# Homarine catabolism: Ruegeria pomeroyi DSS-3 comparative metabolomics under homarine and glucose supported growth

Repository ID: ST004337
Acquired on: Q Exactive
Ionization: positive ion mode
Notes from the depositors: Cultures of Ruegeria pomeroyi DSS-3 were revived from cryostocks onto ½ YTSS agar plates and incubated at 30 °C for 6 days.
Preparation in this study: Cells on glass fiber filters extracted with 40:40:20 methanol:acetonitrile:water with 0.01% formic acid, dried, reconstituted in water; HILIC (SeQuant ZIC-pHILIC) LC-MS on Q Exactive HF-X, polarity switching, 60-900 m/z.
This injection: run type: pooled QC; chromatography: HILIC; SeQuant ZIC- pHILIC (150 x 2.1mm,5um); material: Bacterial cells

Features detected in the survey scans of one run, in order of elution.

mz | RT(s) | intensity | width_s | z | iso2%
166.071 | 1385 | 2.1e4 | 52 | - | -
163.033 | 1385 | 6.0e4 | 240 | - | -
199.169 | 1385 | 1.5e4 | 17 | - | -
137.981 | 1385 | 1.4e4 | 156 | - | -
186.961 | 1385 | 1.4e4 | 49 | - | -
120.972 | 1386 | 1.1e5 | 255 | - | -
239.964 | 1386 | 3.7e4 | 56 | - | -
328.978 | 1386 | 1.9e4 | 53 | - | -
95.044 | 1386 | 1.5e4 | 22 | - | -
277.958 | 1386 | 1.4e4 | 67 | - | -
221.017 | 1388 | 4.2e4 | 84 | - | -
142.948 | 1388 | 3.8e4 | 97 | - | -
226.936 | 1388 | 3.1e4 | 67 | - | -
253.965 | 1388 | 1.8e4 | 55 | - | -
218.949 | 1388 | 1.6e4 | 36 | - | -
304.248 | 1388 | 1.5e4 | 215 | - | -
179.035 | 1388 | 1.4e4 | 55 | - | -
181.031 | 1389 | 4.8e4 | 49 | - | -
418.893 | 1389 | 2.5e4 | 47 | - | -
177.976 | 1389 | 1.7e4 | 57 | - | -
140.971 | 1389 | 1.6e4 | 45 | - | -
102.022 | 1389 | 1.4e4 | 22 | - | -
268.893 | 1390 | 3.8e4 | 84 | - | -
164.930 | 1390 | 2.8e4 | 56 | - | -
237.001 | 1391 | 4.2e4 | 39 | - | -
218.984 | 1391 | 3.6e4 | 72 | - | -
280.984 | 1391 | 2.5e4 | 79 | - | -
219.989 | 1391 | 2.5e4 | 46 | - | -
256.976 | 1391 | 1.7e4 | 65 | - | -
195.974 | 1392 | 9.7e4 | 129 | - | -
136.950 | 1392 | 6.4e4 | 133 | - | -
212.986 | 1392 | 6.4e4 | 59 | - | -
261.946 | 1392 | 4.7e4 | 94 | - | -
297.960 | 1392 | 4.1e4 | 80 | - | -
296.926 | 1392 | 2.5e4 | 98 | - | -
122.970 | 1392 | 2.0e4 | 95 | - | -
183.028 | 1392 | 1.9e4 | 33 | - | -
313.000 | 1392 | 1.8e4 | 50 | - | -
284.867 | 1392 | 1.5e4 | 118 | - | -
300.923 | 1392 | 1.4e4 | 36 | - | -
178.903 | 1393 | 3.4e4 | 87 | - | -
239.932 | 1393 | 2.2e4 | 14 | - | -
260.997 | 1393 | 2.2e4 | 47 | - | -
167.068 | 1393 | 1.8e4 | 47 | - | -
182.031 | 1393 | 1.4e4 | 25 | - | -
343.895 | 1393 | 1.4e4 | 29 | - | -
92.037 | 1394 | 4.7e4 | 7 | - | -
273.960 | 1394 | 3.4e4 | 87 | - | -
305.936 | 1394 | 1.5e4 | 11 | - | -
215.973 | 1395 | 1.9e4 | 72 | - | -
220.925 | 1395 | 1.8e4 | 95 | - | -
247.960 | 1396 | 2.0e4 | 49 | - | -
153.958 | 1396 | 1.7e4 | 46 | - | -
136.947 | 1396 | 1.7e4 | 103 | - | -
327.944 | 1396 | 1.6e4 | 50 | - | -
211.952 | 1397 | 3.0e4 | 35 | - | -
199.006 | 1397 | 2.9e4 | 39 | - | -
123.092 | 1397 | 1.5e4 | 19 | - | -
112.932 | 1398 | 1.6e4 | 20 | - | -
251.978 | 1399 | 1.9e4 | 58 | - | -
199.996 | 1399 | 1.6e4 | 33 | - | -
302.869 | 1399 | 1.5e4 | 20 | - | -
260.010 | 1400 | 1.4e4 | 14 | - | -
179.010 | 1401 | 5.4e4 | 112 | - | -
303.903 | 1401 | 1.9e4 | 93 | - | -
334.089 | 1401 | 1.7e4 | 42 | - | -
223.986 | 1401 | 1.6e4 | 37 | - | -
182.024 | 1401 | 6.4e4 | 96 | - | -
92.037 | 1401 | 4.2e4 | 7 | - | -
203.007 | 1401 | 3.6e4 | 44 | - | -
216.095 | 1401 | 2.9e4 | 24 | - | -
185.941 | 1401 | 1.9e4 | 25 | - | -
165.067 | 1402 | 1.3e5 | 396 | - | -
143.011 | 1402 | 4.1e4 | 149 | - | -
219.983 | 1402 | 3.0e4 | 43 | - | -
221.023 | 1402 | 2.5e4 | 27 | - | -
277.924 | 1402 | 1.9e4 | 38 | - | -
196.975 | 1402 | 1.5e4 | 34 | - | -
228.232 | 1403 | 1.4e4 | 8 | - | -
125.096 | 1403 | 1.4e4 | 9 | - | -
197.017 | 1404 | 7.8e4 | 111 | - | -
239.027 | 1404 | 2.1e4 | 60 | - | -
259.008 | 1404 | 1.6e4 | 11 | - | -
95.044 | 1404 | 1.6e4 | 11 | - | -
300.976 | 1404 | 1.5e4 | 36 | - | -
140.021 | 1405 | 7.3e4 | 323 | - | -
304.937 | 1405 | 6.4e4 | 99 | - | -
453.903 | 1405 | 3.4e4 | 69 | - | -
378.901 | 1405 | 3.3e4 | 96 | - | -
223.954 | 1405 | 2.5e4 | 22 | - | -
208.039 | 1405 | 2.0e4 | 34 | - | -
340.915 | 1405 | 2.0e4 | 21 | - | -
187.978 | 1405 | 1.9e4 | 61 | - | -
192.062 | 1405 | 1.8e4 | 40 | - | -
221.071 | 1405 | 1.5e4 | 71 | - | -
256.983 | 1407 | 2.5e4 | 91 | - | -
219.971 | 1407 | 1.4e4 | 23 | - | -
373.945 | 1408 | 2.2e4 | 35 | - | -
173.017 | 1408 | 1.5e4 | 35 | - | -
413.884 | 1408 | 1.5e4 | 51 | - | -
